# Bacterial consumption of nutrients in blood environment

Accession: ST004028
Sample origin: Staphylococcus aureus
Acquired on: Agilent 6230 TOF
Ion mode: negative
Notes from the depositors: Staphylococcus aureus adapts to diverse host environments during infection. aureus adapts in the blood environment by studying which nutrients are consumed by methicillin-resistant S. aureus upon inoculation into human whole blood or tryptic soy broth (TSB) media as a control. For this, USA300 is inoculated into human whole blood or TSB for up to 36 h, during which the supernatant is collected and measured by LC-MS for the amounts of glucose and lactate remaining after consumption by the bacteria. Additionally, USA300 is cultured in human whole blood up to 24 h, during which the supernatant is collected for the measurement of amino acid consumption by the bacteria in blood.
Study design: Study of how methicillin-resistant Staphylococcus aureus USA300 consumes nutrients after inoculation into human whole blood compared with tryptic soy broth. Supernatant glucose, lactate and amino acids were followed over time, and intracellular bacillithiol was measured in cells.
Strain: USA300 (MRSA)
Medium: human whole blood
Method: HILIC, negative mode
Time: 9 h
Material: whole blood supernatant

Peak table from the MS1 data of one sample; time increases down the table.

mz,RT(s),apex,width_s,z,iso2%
353.202,188,8.5e3,12,-,-
431.127,188,8.3e3,71,-,-
167.010,188,6.6e3,23,-,-
596.241,188,6.1e3,8,-,-
574.254,189,2.0e4,13,1,-
179.053,189,1.3e4,62,-,-
204.981,189,9.0e3,20,-,-
194.031,189,6.5e3,11,-,-
178.841,190,1.9e4,103,-,-
175.037,190,8.5e3,9,-,-
296.054,190,7.2e3,15,-,-
193.814,190,6.6e3,36,-,-
452.277,191,2.5e4,11,1,-
107.992,191,2.3e4,99,-,-
550.253,191,1.7e4,11,1,-
211.945,191,9.7e3,9,-,-
100.002,191,9.6e3,113,-,-
236.090,191,7.7e3,116,-,-
224.041,191,6.3e3,23,-,-
157.862,192,1.9e4,59,-,-
200.096,192,1.7e4,74,-,-
404.106,192,1.5e4,19,-,-
240.005,192,9.5e3,36,-,-
387.112,192,9.3e3,30,-,-
482.141,192,6.4e3,16,-,-
157.009,193,1.5e4,120,-,-
499.170,193,1.2e4,23,-,-
183.026,193,9.1e3,32,-,-
166.014,193,8.1e3,76,-,-
445.125,193,7.7e3,20,-,-
362.943,193,7.7e3,80,-,-
219.054,193,7.5e3,14,-,-
1058.896,193,7.0e3,11,-,-
460.328,193,6.3e3,72,-,-
201.047,194,1.0e4,31,-,-
203.048,194,8.6e3,9,-,-
298.083,194,6.2e3,8,-,-
455.114,194,6.1e3,17,-,-
621.229,195,1.2e4,16,-,-
311.049,195,9.5e3,19,-,-
247.039,195,6.9e3,16,-,-
156.864,196,1.3e4,64,-,-
151.873,196,9.4e3,57,-,-
175.034,196,8.3e3,9,-,-
164.008,196,8.1e3,54,-,-
317.028,196,7.7e3,22,-,-
235.091,197,1.2e4,9,-,-
272.913,197,1.0e4,20,-,-
239.039,197,9.8e3,14,-,-
250.056,197,9.7e3,13,-,-
72.943,197,8.5e3,85,-,-
275.072,197,5.8e3,14,-,-
173.046,198,1.3e4,19,-,-
483.155,198,6.5e3,11,-,-
180.032,198,6.4e3,26,-,-
643.210,198,6.3e3,12,-,-
161.003,199,7.3e3,5,-,-
235.963,200,1.7e4,8,-,-
420.129,200,1.3e4,20,-,-
264.933,200,1.2e4,20,-,-
156.923,200,9.0e3,86,-,-
181.946,200,6.2e3,66,-,-
378.240,201,1.3e4,14,-,-
270.915,201,1.2e4,24,-,-
293.064,201,1.2e4,15,-,-
111.860,201,1.0e4,8,-,-
476.217,201,9.1e3,6,-,-
161.041,201,8.4e3,63,-,-
379.146,201,7.2e3,5,-,-
298.081,201,6.4e3,9,-,-
70.946,202,1.0e4,69,-,-
238.951,202,9.4e3,9,-,-
309.988,202,9.4e3,10,-,-
339.094,202,9.3e3,9,-,-
259.814,202,6.8e3,53,-,-
152.991,202,5.9e3,14,-,-
823.553,203,1.8e4,13,1,-
202.093,203,1.1e4,83,-,-
242.089,203,1.1e4,28,-,-
274.902,203,1.0e4,6,-,-
212.014,203,9.6e3,21,-,-
279.072,203,7.3e3,9,-,-
264.969,203,6.9e3,20,-,-
167.018,203,6.4e3,44,-,-
498.304,204,2.4e4,75,1,-
282.976,204,1.8e4,40,-,-
392.109,204,1.5e4,16,-,-
169.833,204,9.9e3,81,-,-
681.325,204,8.1e3,12,1,-
148.027,204,6.4e3,95,-,-
301.133,204,6.1e3,14,-,-
422.133,204,6.0e3,11,-,-
144.032,205,2.1e4,86,-,-
401.128,205,1.7e4,15,-,-
277.070,205,1.6e4,7,-,-
304.089,205,1.5e4,12,-,-
469.127,205,9.5e3,11,-,-
193.023,205,8.4e3,25,-,-
198.069,205,6.1e3,13,-,-
1058.911,205,5.9e3,16,-,-
573.063,205,5.9e3,12,-,-
393.100,206,3.2e4,14,1,-
453.103,206,1.7e4,14,-,-
116.952,206,1.2e4,58,-,-
699.112,206,7.9e3,19,-,-
138.887,206,6.8e3,30,-,-
229.112,206,6.1e3,10,-,-
151.045,206,6.0e3,12,-,-
441.230,206,5.9e3,18,-,-
171.055,207,2.5e4,78,-,-
566.157,207,1.2e4,15,-,-
190.019,207,7.7e3,38,-,-
237.078,208,1.4e4,13,-,-
659.095,208,1.4e4,15,-,-
819.068,208,8.4e3,16,-,-
248.042,208,8.4e3,61,-,-
72.993,208,7.1e3,87,-,-
382.100,208,6.6e3,14,-,-
571.496,209,2.8e4,70,-,-
240.099,209,1.6e4,106,-,-
721.095,209,1.4e4,15,-,-
147.025,209,1.4e4,33,-,-
212.009,209,9.9e3,8,-,-
617.154,209,9.5e3,17,-,-
268.901,209,8.8e3,32,-,-
445.130,209,8.1e3,13,-,-
779.053,209,7.8e3,15,-,-
177.045,209,6.4e3,11,-,-
679.391,209,6.2e3,52,-,-
266.048,209,5.8e3,39,-,-
1021.604,210,1.1e4,14,-,-
597.099,210,1.1e4,12,-,-
841.054,210,8.3e3,17,-,-
175.039,210,7.8e3,13,-,-
167.835,210,7.4e3,74,-,-
400.912,210,6.7e3,25,-,-
223.898,210,6.6e3,34,-,-
221.902,211,1.4e4,72,-,-
232.936,211,1.0e4,13,-,-
607.126,211,9.1e3,15,-,-
1037.993,211,8.7e3,33,-,-
599.096,211,7.9e3,16,-,-
323.100,211,6.8e3,5,-,-
717.056,211,6.5e3,14,-,-
170.832,212,1.8e4,65,-,-
439.238,212,1.2e4,55,-,-
239.034,212,1.2e4,36,-,-
97.966,212,8.1e3,62,-,-
229.109,212,6.0e3,13,-,-
194.033,212,5.9e3,20,-,-
130.956,213,2.7e4,87,-,-
230.008,213,1.8e4,16,-,-
250.059,213,1.2e4,25,-,-
284.968,213,8.7e3,67,-,-
311.057,213,7.2e3,11,-,-
171.831,213,6.6e3,79,-,-
256.918,213,5.8e3,20,-,-
255.029,214,2.2e4,13,-,-
551.364,214,8.0e3,76,-,-
137.891,215,2.0e4,82,-,-
183.026,215,9.3e3,21,-,-
299.152,215,8.3e3,7,-,-
198.069,215,6.1e3,37,-,-
237.084,216,1.6e4,26,-,-
573.494,216,1.2e4,70,-,-
572.499,216,1.1e4,66,-,-
275.070,216,6.2e3,10,-,-
466.259,216,6.1e3,46,-,-
220.959,217,1.0e4,54,-,-
397.145,217,6.4e3,7,-,-
369.117,218,8.4e3,40,-,-
317.026,218,6.2e3,18,-,-
298.088,218,6.0e3,19,-,-
154.926,219,2.7e4,81,-,-
599.522,219,2.5e4,65,1,22
737.454,219,2.4e4,52,1,-
116.930,219,2.3e4,7,-,-
235.092,219,1.3e4,42,-,-
626.546,219,1.3e4,65,1,-
174.832,219,1.1e4,84,-,-
218.963,219,8.8e3,21,-,-
396.144,219,8.8e3,56,-,-
383.141,219,7.8e3,40,-,-
975.605,219,6.2e3,53,1,-
309.997,220,9.7e3,11,-,-
141.923,220,8.7e3,135,-,-
172.048,220,6.9e3,36,-,-
402.118,220,5.8e3,14,-,-
211.963,222,2.9e4,16,-,-
157.977,222,1.3e4,60,-,-
417.078,222,1.3e4,32,-,-
94.924,222,1.2e4,98,-,-
699.476,222,7.0e3,65,-,-
397.149,222,6.6e3,29,-,-
278.110,222,6.3e3,7,-,-
174.965,223,1.0e4,18,-,-
257.818,224,9.6e3,64,-,-
230.012,224,7.2e3,9,-,-
332.853,224,5.8e3,42,-,-
92.927,225,1.8e4,109,-,-
